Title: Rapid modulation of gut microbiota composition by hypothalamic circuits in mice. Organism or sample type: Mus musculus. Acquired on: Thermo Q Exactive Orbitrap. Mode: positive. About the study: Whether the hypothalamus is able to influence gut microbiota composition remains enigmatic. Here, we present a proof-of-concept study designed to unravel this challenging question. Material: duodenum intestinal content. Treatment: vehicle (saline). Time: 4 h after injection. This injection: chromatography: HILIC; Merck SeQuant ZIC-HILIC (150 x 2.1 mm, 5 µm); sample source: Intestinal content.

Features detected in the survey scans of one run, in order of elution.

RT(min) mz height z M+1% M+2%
7.58 140.0818 9.2e4 - - -
7.58 305.1703 9.1e4 - - -
7.58 182.0811 9.0e4 - - -
7.58 180.1018 9.0e4 - - -
7.58 387.2596 8.8e4 - - -
7.58 150.0384 8.2e4 - - -
7.58 83.0726 7.8e4 - - -
7.58 157.0970 7.7e4 - - -
7.58 143.1178 6.0e4 - - -
7.58 80.0368 5.5e4 - - -
7.58 76.0758 5.4e4 - - -
7.64 144.1018 1.9e6 - - -
7.64 161.1072 1.7e6 1 9 -
7.64 146.9802 1.5e6 1 5 -
7.64 464.3132 1.5e6 1 25 -
7.64 144.0807 1.4e6 - - -
7.64 316.2226 1.3e6 - - -
7.64 88.0757 1.1e6 1 5 -
7.64 374.2532 8.2e5 - - -
7.64 362.2099 7.0e5 - - -
7.64 372.2375 2.9e5 - - -
7.64 60.0810 2.6e5 - - -
7.64 159.0651 2.1e5 - - -
7.64 342.1904 1.8e5 - - -
7.64 110.0601 1.6e5 - - -
7.64 145.9854 1.5e5 - - -
7.64 169.0971 1.1e5 - - -
7.64 158.1174 9.0e4 - - -
7.64 150.0774 8.8e4 - - -
7.64 214.1439 8.5e4 - - -
7.64 212.1492 8.0e4 - - -
7.64 151.0964 7.3e4 - - -
7.64 459.2630 7.1e4 - - -
7.64 123.0854 6.7e4 - - -
7.64 267.1714 6.2e4 - - -
7.64 109.5216 6.2e4 - - -
7.64 162.0760 5.9e4 - - -
7.64 117.0659 5.2e4 - - -
7.64 154.0975 4.6e4 - - -
7.69 342.2382 1.2e6 1 21 -
7.69 415.2910 8.3e5 1 25 -
7.69 142.0263 5.3e5 - - -
7.69 141.1022 1.7e5 - - -
7.69 85.0285 1.7e5 - - -
7.69 195.1227 1.5e5 - - -
7.69 103.9552 1.1e5 - - -
7.69 69.0448 7.3e4 - - -
7.69 105.9534 5.3e4 - - -
7.75 263.1422 1.4e6 - - -
7.75 508.3398 8.9e5 - - -
7.75 304.1022 8.4e5 - - -
7.75 182.1287 7.2e5 - - -
7.75 376.2227 5.6e5 1 20 -
7.75 194.0480 3.0e5 - - -
7.75 348.1945 2.3e5 - - -
7.75 302.1959 1.8e5 - - -
7.75 153.0406 1.6e5 - - -
7.75 128.0705 1.5e5 - - -
7.75 459.3175 1.4e5 - - -
7.75 148.0755 1.2e5 - - -
7.80 188.1279 1.3e6 - - -
7.80 84.0574 1.2e6 - - -
7.80 146.1175 7.7e5 - - -
7.80 222.0970 6.5e5 - - -
7.80 204.0865 5.1e5 - - -
7.80 122.0270 2.0e5 - - -
7.80 206.0484 1.9e5 - - -
7.80 447.2624 1.6e5 - - -
7.80 439.2906 1.3e5 - - -
7.80 168.1229 9.8e4 - - -
7.80 96.0443 7.0e4 - - -
7.80 127.0502 5.5e4 - - -
7.86 160.1241 1.3e6 - - -
7.86 160.0784 1.3e6 - - -
7.86 160.1221 1.0e6 - - -
7.86 233.1494 1.0e6 - - -
7.86 204.1229 7.2e5 - - -
7.86 394.1793 5.0e5 - - -
7.86 159.1131 3.3e5 - - -
7.86 130.5332 1.2e5 - - -
7.86 89.5066 8.4e4 - - -
7.86 125.1073 6.5e4 - - -
7.86 109.0223 4.9e4 - - -
7.91 206.0445 1.8e6 - - -
7.91 196.0967 1.5e6 - - -
7.91 343.2949 8.5e5 - - -
7.91 101.0597 5.7e5 - - -
7.91 440.2765 5.0e5 - - -
7.91 128.0818 4.7e5 - - -
7.91 466.3283 4.7e5 - - -
7.91 496.3760 4.3e5 - - -
7.91 83.0805 4.1e5 - - -
7.91 376.3205 3.5e5 - - -
7.91 288.1801 2.9e5 - - -
7.91 267.1339 2.7e5 - - -
7.91 171.1129 2.7e5 - - -
7.91 109.0760 1.9e5 - - -
7.91 82.0417 1.9e5 - - -
7.91 230.1516 1.9e5 - - -
7.91 194.1174 1.8e5 - - -
7.91 102.1277 1.7e5 - - -
7.91 127.0866 1.6e5 - - -
7.91 96.0807 1.4e5 - - -
7.91 201.1231 1.4e5 - - -
7.91 240.1229 1.3e5 - - -
7.91 106.0525 1.1e5 - - -
7.91 181.9883 1.1e5 - - -
7.91 113.0709 1.1e5 - - -
7.91 110.5216 9.8e4 - - -
7.91 134.0268 9.3e4 - - -
7.91 159.1243 9.2e4 - - -
7.91 130.0611 8.6e4 - - -
7.91 134.0811 8.5e4 - - -
7.91 93.0447 7.9e4 - - -
7.91 111.0201 7.8e4 - - -
7.91 432.2799 7.5e4 - - -
7.91 131.0924 6.6e4 - - -
7.91 107.0603 5.0e4 - - -
7.96 316.1749 1.6e6 - - -
7.96 182.9850 1.3e6 - - -
7.96 328.2225 1.2e6 - - -
7.96 401.2752 1.1e6 1 21 -
7.96 110.0200 1.0e6 - - -
7.96 166.0861 7.7e5 - - -
7.96 138.0912 6.9e5 - - -
7.96 160.1889 6.6e5 - - -
7.96 79.0291 6.0e5 - - -
7.96 122.0964 5.4e5 - - -
7.96 94.0525 5.4e5 - - -
7.96 141.1134 4.9e5 - - -
7.96 64.0160 4.9e5 - - -
7.96 105.0423 3.5e5 - - -
7.96 435.2601 3.3e5 - - -
7.96 104.1069 3.2e5 - - -
7.96 120.0807 3.0e5 - - -
7.96 433.2467 3.0e5 - - -
7.96 350.2069 3.0e5 - - -
7.96 74.0600 2.9e5 - - -
7.96 185.1284 2.7e5 - - -
7.96 133.1052 2.3e5 - - -
7.96 115.0695 2.3e5 - - -
7.96 101.0709 2.0e5 - - -
7.96 115.0865 2.0e5 - - -
7.96 79.9897 1.9e5 - - -
7.96 125.0709 1.6e5 - - -
7.96 111.0552 1.6e5 - - -
7.96 131.5334 1.4e5 - - -
7.96 197.0008 1.4e5 - - -
7.96 112.0757 1.4e5 - - -
7.96 184.9855 1.4e5 - - -
7.96 119.0895 1.3e5 - - -
7.96 145.1084 1.2e5 - - -
7.96 227.1751 1.2e5 - - -
7.96 139.0865 1.2e5 - - -
7.96 124.1000 1.1e5 - - -
7.96 155.0813 1.1e5 - - -
7.96 180.9896 1.1e5 - - -
7.96 359.1442 1.0e5 - - -
7.96 153.0657 9.9e4 - - -
7.96 122.0600 9.7e4 - - -
7.96 67.0292 8.8e4 - - -
7.96 85.0606 8.6e4 - - -
7.96 96.0574 8.3e4 - - -
7.96 126.0661 8.2e4 - - -
7.96 114.0548 6.3e4 - - -
8.01 102.0913 1.7e6 1 8 -
8.01 104.0705 1.2e6 - - -
8.01 72.0808 1.2e6 1 5 -
8.01 83.0405 4.5e5 - - -
8.01 130.1087 4.2e5 - - -
8.01 512.3438 3.3e5 - - -
8.01 168.0767 3.3e5 - - -
8.01 130.0498 3.2e5 - - -
8.01 83.0649 2.5e5 - - -
8.01 445.3016 2.5e5 - - -
8.01 408.2486 2.0e5 - - -
8.01 224.0114 1.7e5 - - -
8.01 146.0811 9.2e4 - - -
8.01 83.0688 7.9e4 - - -
8.01 132.0655 4.7e4 - - -
8.07 304.1749 1.9e6 - - -
8.07 790.5737 9.9e5 - - -
8.07 152.0567 4.2e5 - - -
8.07 83.0684 9.1e4 - - -
8.12 90.0654 1.6e6 - - -
8.12 794.6042 8.6e5 1 47 26
8.12 796.5834 8.2e5 - - -
8.12 60.0810 6.3e5 - - -
8.12 346.2331 4.3e5 - - -
8.12 792.5884 3.7e5 1 55 -
8.12 824.6150 3.7e5 - - -
8.12 413.2755 2.8e5 - - -
8.12 820.6175 1.4e5 - - -
8.18 252.0722 8.3e5 - - -
8.18 387.2596 6.0e5 - - -
8.18 768.5529 4.8e5 1 48 -
8.18 822.6338 1.2e5 - - -
8.24 768.5875 1.1e6 1 52 -
8.24 302.2070 1.0e6 1 13 -
8.24 217.1545 4.4e5 - - -
